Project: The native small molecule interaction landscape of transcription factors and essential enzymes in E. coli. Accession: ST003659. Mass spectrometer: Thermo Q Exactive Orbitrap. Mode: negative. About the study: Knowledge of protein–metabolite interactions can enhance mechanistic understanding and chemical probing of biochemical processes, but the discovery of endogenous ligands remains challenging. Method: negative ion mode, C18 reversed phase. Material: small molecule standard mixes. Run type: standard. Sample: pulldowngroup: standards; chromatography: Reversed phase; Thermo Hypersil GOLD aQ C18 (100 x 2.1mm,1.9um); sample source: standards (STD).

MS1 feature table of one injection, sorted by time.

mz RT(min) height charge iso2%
221.081 1.91 3.6e4 - -
257.082 1.93 2.1e4 - -
159.102 1.93 9.8e3 - -
360.901 1.93 8.6e3 - -
270.906 1.95 3.4e4 - -
317.067 1.95 2.2e4 - -
281.082 1.95 1.4e4 - -
242.058 1.95 1.2e4 - -
296.924 1.95 1.2e4 - -
451.104 1.95 1.1e4 - -
380.843 1.95 1.0e4 - -
362.851 1.95 8.0e3 - -
266.932 1.97 1.4e4 - -
400.830 1.97 9.0e3 - -
419.113 1.98 2.3e4 - -
248.887 1.98 1.3e4 - -
532.755 1.98 1.3e4 - -
245.071 1.98 8.8e3 - -
271.064 1.98 8.7e3 - -
393.118 2.00 2.6e4 - -
276.096 2.00 2.4e4 - -
199.097 2.00 8.5e3 - -
274.048 2.02 5.9e4 - -
270.881 2.02 2.1e4 - -
215.034 2.02 1.4e4 - -
230.894 2.02 1.0e4 - -
163.977 2.02 9.3e3 - -
230.058 2.04 3.7e4 - -
218.947 2.04 2.4e4 - -
273.077 2.04 2.0e4 - -
262.894 2.04 1.1e4 - -
287.056 2.04 1.1e4 - -
227.071 2.06 1.2e4 - -
166.934 2.06 1.1e4 - -
340.839 2.06 1.0e4 - -
162.977 2.08 6.4e4 - -
212.937 2.08 5.8e4 - -
212.075 2.08 1.9e4 - -
202.969 2.08 1.5e4 - -
246.900 2.08 1.4e4 - -
298.899 2.08 1.2e4 - -
196.927 2.08 1.1e4 - -
471.145 2.09 8.6e4 1 -
421.130 2.09 2.3e4 - -
517.150 2.09 1.9e4 - -
308.867 2.09 1.3e4 - -
245.082 2.09 1.2e4 - -
536.763 2.09 1.2e4 - -
514.757 2.09 1.1e4 - -
224.913 2.11 1.6e4 - -
458.801 2.11 1.5e4 - -
267.879 2.11 1.4e4 - -
353.829 2.11 1.3e4 - -
420.840 2.11 1.1e4 - -
237.902 2.11 1.0e4 - -
326.067 2.13 4.8e4 - -
291.869 2.13 1.5e4 - -
334.847 2.13 1.5e4 - -
403.830 2.13 1.2e4 - -
197.947 2.13 9.8e3 - -
210.942 2.13 9.8e3 - -
276.885 2.15 2.4e4 - -
210.924 2.15 2.0e4 - -
331.050 2.15 2.0e4 - -
371.045 2.15 1.4e4 - -
260.903 2.15 1.3e4 - -
234.899 2.15 1.0e4 - -
280.874 2.15 1.0e4 - -
346.868 2.15 8.3e3 - -
321.098 2.17 5.6e4 - -
316.091 2.17 4.9e4 - -
359.045 2.17 4.8e4 - -
343.016 2.17 3.2e4 - -
229.087 2.17 1.7e4 - -
296.903 2.17 1.4e4 - -
198.947 2.17 1.3e4 - -
175.015 2.17 1.2e4 - -
480.771 2.17 1.1e4 - -
169.962 2.17 9.6e3 - -
256.074 2.19 9.4e4 1 -
287.093 2.19 4.2e4 - -
241.050 2.19 3.0e4 - -
343.067 2.19 1.5e4 - -
213.938 2.19 1.4e4 - -
480.807 2.19 1.1e4 - -
271.098 2.21 6.3e4 - -
399.039 2.21 3.0e4 - -
214.063 2.21 3.0e4 - -
474.765 2.21 1.8e4 - -
272.069 2.21 1.4e4 - -
438.814 2.21 1.4e4 - -
317.067 2.21 1.3e4 - -
330.870 2.21 1.2e4 - -
295.874 2.21 1.1e4 - -
324.898 2.21 1.0e4 - -
163.977 2.21 9.9e3 - -
478.775 2.22 2.4e4 - -
423.109 2.22 2.0e4 - -
151.039 2.24 2.2e4 - -
384.820 2.24 1.4e4 - -
558.750 2.24 1.3e4 - -
388.832 2.24 1.3e4 - -
291.124 2.24 1.2e4 - -
430.847 2.24 1.2e4 - -
362.833 2.24 1.1e4 - -
458.820 2.26 1.4e4 - -
277.883 2.28 1.5e4 - -
336.862 2.28 1.4e4 - -
378.863 2.28 1.1e4 - -
315.901 2.28 1.1e4 - -
244.944 2.28 1.1e4 - -
318.873 2.30 1.9e4 - -
338.904 2.30 1.2e4 - -
390.863 2.32 1.0e4 - -
178.050 2.33 3.0e4 - -
254.934 2.33 1.4e4 - -
345.113 2.35 3.0e4 - -
336.065 2.35 2.6e4 - -
480.771 2.35 1.9e4 - -
359.839 2.35 1.2e4 - -
240.917 2.35 1.0e4 - -
236.096 2.37 5.1e4 - -
216.969 2.37 1.5e4 - -
285.888 2.37 1.4e4 - -
210.942 2.37 1.2e4 - -
241.087 2.39 1.2e5 - -
375.124 2.39 9.5e4 1 -
223.076 2.39 8.3e4 - -
326.869 2.39 7.3e4 - -
294.897 2.39 5.9e4 - -
462.796 2.39 1.7e4 - -
452.777 2.39 1.3e4 - -
432.837 2.39 1.3e4 - -
485.188 2.41 2.0e4 - -
763.289 2.41 1.8e4 - -
394.844 2.41 1.6e4 - -
502.792 2.41 1.3e4 - -
438.815 2.41 1.2e4 - -
255.030 2.41 1.2e4 - -
161.947 2.41 9.5e3 - -
278.920 2.43 5.6e4 - -
542.771 2.43 1.7e4 - -
390.813 2.43 1.5e4 - -
364.858 2.43 1.4e4 - -
294.886 2.43 1.3e4 - -
450.834 2.43 1.2e4 - -
271.098 2.44 1.3e5 - -
306.916 2.44 9.3e4 1 -
293.140 2.44 4.4e4 - -
472.818 2.44 1.6e4 - -
422.885 2.44 1.4e4 - -
312.858 2.44 1.2e4 - -
496.786 2.44 1.2e4 - -
336.883 2.44 1.1e4 - -
424.813 2.48 1.6e4 - -
335.114 2.50 1.1e5 1 -
225.055 2.50 9.6e4 - -
373.060 2.50 4.3e4 - -
241.108 2.50 2.6e4 - -
204.934 2.50 2.3e4 - -
367.085 2.50 2.2e4 - -
345.066 2.50 2.1e4 - -
244.903 2.50 1.9e4 - -
416.845 2.50 1.3e4 - -
271.119 2.50 1.3e4 - -
287.876 2.50 1.2e4 - -
199.006 2.50 1.2e4 - -
280.983 2.52 3.0e4 - -
221.933 2.52 1.7e4 - -
241.217 2.52 1.5e4 - -
357.083 2.52 1.5e4 - -
412.815 2.52 1.4e4 - -
244.944 2.52 1.2e4 - -
298.943 2.54 2.0e4 - -
436.800 2.54 1.7e4 - -
296.893 2.54 1.6e4 - -
328.864 2.54 1.6e4 - -
408.806 2.54 1.4e4 - -
210.914 2.54 1.4e4 - -
348.870 2.54 1.2e4 - -
550.781 2.54 1.1e4 - -
267.532 2.55 3.8e4 - -
156.051 2.55 2.0e4 - -
267.879 2.55 1.6e4 - -
410.870 2.55 1.6e4 - -
542.772 2.55 1.5e4 - -
261.896 2.55 1.2e4 - -
211.958 2.55 1.2e4 - -
342.863 2.57 3.6e4 - -
269.884 2.57 2.4e4 - -
538.795 2.57 1.4e4 - -
195.927 2.57 1.4e4 - -
442.793 2.57 1.3e4 - -
183.963 2.57 1.3e4 - -
310.893 2.61 3.8e4 - -
407.114 2.61 3.6e4 - -
271.061 2.63 8.1e4 - -
521.109 2.63 2.0e4 - -
277.872 2.63 1.9e4 - -
488.812 2.65 1.3e4 - -
